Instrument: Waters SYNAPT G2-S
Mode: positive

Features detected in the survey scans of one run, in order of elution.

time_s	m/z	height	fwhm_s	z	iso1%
381	132.025	7.6e2	8	-	-
381	112.955	7.1e2	16	-	-
382	632.331	1.8e3	7	-	-
382	214.054	1.8e3	52	-	-
382	319.169	1.3e3	4	-	-
382	152.012	1.0e3	28	-	-
383	421.055	1.1e3	12	-	-
383	177.990	7.1e2	9	-	-
384	176.044	2.5e3	131	-	-
384	327.057	1.1e3	19	-	-
384	114.947	9.2e2	20	-	-
384	413.260	6.9e2	10	-	-
385	309.046	3.7e3	154	-	-
385	371.224	2.9e3	5	-	-
385	587.313	2.8e3	5	2	64
385	144.980	1.6e3	81	-	-
385	127.023	1.3e3	116	-	-
385	115.038	1.2e3	137	-	-
385	210.062	1.1e3	13	-	-
385	118.086	9.9e2	22	-	-
385	156.049	7.1e2	14	-	-
387	191.021	4.5e3	268	-	-
387	110.975	3.8e3	163	-	-
387	174.044	2.5e3	33	-	-
387	133.079	1.7e3	106	-	-
387	242.952	1.1e3	27	-	-
387	182.949	8.7e2	14	-	-
387	157.965	5.4e2	9	-	-
388	174.075	2.2e3	104	-	-
388	261.128	7.1e2	7	-	-
389	223.092	1.7e3	4	-	-
389	132.004	8.6e2	16	-	-
390	280.094	2.3e3	76	-	-
391	251.041	2.5e3	184	-	-
391	561.067	2.1e3	11	-	-
391	296.015	1.3e3	47	-	-
392	301.072	2.9e3	85	-	-
392	560.934	1.4e3	5	-	-
392	245.049	8.7e2	6	-	-
392	161.095	8.0e2	9	-	-
392	216.127	7.5e2	11	-	-
393	647.148	2.4e3	12	-	-
393	647.376	1.3e3	11	-	-
393	376.035	1.3e3	17	-	-
393	137.017	9.4e2	5	-	-
394	561.131	1.8e3	8	-	-
394	569.936	1.4e3	9	-	-
394	285.037	1.2e3	26	-	-
394	234.050	1.2e3	18	-	-
394	701.242	1.0e3	9	-	-
395	701.161	1.9e3	13	-	-
395	649.307	1.1e3	6	-	-
395	187.974	9.8e2	22	-	-
395	235.996	8.9e2	5	-	-
395	182.039	7.8e2	7	-	-
396	647.308	2.3e3	12	-	-
396	176.040	1.5e3	10	-	-
396	154.966	1.1e3	23	-	-
396	151.000	9.0e2	23	-	-
396	302.074	6.6e2	9	-	-
397	354.020	2.1e3	57	-	-
397	289.159	1.7e3	8	-	-
397	647.074	1.4e3	10	-	-
397	156.041	1.1e3	25	-	-
398	263.990	2.7e3	126	-	-
398	153.039	1.1e3	25	-	-
399	177.126	9.3e2	21	-	-
399	125.017	8.6e2	27	-	-
400	249.057	1.3e3	8	-	-
400	236.015	1.2e3	8	-	-
400	182.950	8.3e2	8	-	-
401	177.032	1.3e3	34	-	-
401	145.008	8.6e2	8	-	-
401	259.023	8.2e2	25	-	-
402	415.248	3.1e3	4	-	-
402	283.042	2.5e3	117	-	-
402	453.204	2.3e3	4	-	-
402	104.011	1.2e3	24	-	-
403	210.985	9.1e2	26	-	-
405	163.026	2.2e3	133	-	-
405	174.990	1.5e3	78	-	-
408	653.735	2.6e3	7	-	-
412	177.042	1.8e3	72	-	-
413	214.054	1.3e3	4	-	-
414	682.334	4.8e3	5	-	-
416	653.490	5.7e3	4	2	109
416	560.562	3.4e3	4	-	-
416	113.963	3.0e3	169	-	-
416	138.039	2.4e3	135	-	-
417	654.155	4.6e3	5	-	-
693	425.283	4.2e3	4	-	-
693	621.317	3.4e3	4	-	-
694	381.269	3.4e3	5	-	-
694	284.329	2.3e3	44	-	-
694	217.103	2.2e3	26	-	-
695	209.152	3.6e3	4	-	-
695	372.344	3.5e3	6	-	-
695	219.173	2.9e3	4	-	-
696	313.270	4.3e3	5	-	-
696	371.159	1.7e3	38	-	-
